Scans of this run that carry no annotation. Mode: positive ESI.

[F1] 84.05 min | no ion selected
500.3 100%
760.7 100%
1078.1 100%

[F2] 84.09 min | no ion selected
433.8 33%
434.1 67%
434.4 83%
434.7 100%
435.1 83%
435.7 50%
436.1 17%
436.8 17%
437.1 17%
451.1 17%
451.5 17%
452.1 67%
452.5 33%
611.2 33%

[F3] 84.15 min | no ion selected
431.5 100%
453.7 100%
500.5 100%
653.1 100%
751.7 100%

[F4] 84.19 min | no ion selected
409.7 100%
436.3 100%
437.4 100%
456.0 100%

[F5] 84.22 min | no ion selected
433.9 12%
434.2 50%
434.6 62%
434.8 62%
435.0 100%
435.3 25%
435.6 25%
435.9 12%
451.2 25%
451.4 25%
451.7 25%
452.1 12%
453.1 12%

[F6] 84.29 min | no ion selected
412.0 100%
447.3 100%

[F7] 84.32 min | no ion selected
436.6 100%
436.8 100%
454.0 100%
572.4 100%
613.4 100%
831.2 100%

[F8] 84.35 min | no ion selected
407.5 25%
407.7 12%
434.2 50%
434.5 100%
434.8 62%
435.0 62%
435.3 38%
435.5 38%
435.9 12%
438.1 12%
451.3 25%
451.6 25%
452.3 12%
479.1 12%

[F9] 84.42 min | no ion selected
453.6 50%
453.9 50%
454.6 50%
454.8 50%
478.4 50%
494.6 50%
514.7 100%

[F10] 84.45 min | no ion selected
437.1 100%
495.6 100%
562.4 100%
689.0 100%

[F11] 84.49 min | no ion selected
408.6 75%
434.1 25%
434.3 100%
434.5 100%
434.7 100%
435.0 50%
435.3 75%
435.5 50%
435.7 75%
436.0 25%
436.2 25%
437.0 50%
451.5 75%
452.1 75%

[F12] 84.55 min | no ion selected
453.6 100%
454.4 100%
454.7 100%
471.1 100%
500.3 100%
854.6 100%

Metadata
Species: Mus musculus
Instrument: ABI Sciex 4000 QTrap
Material: cultured mouse embryonic fibroblasts
Method: reversed phase, PE detection
This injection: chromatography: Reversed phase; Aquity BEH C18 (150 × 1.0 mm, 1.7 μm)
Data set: Lipidomics study of the cells defective in peroxisome division
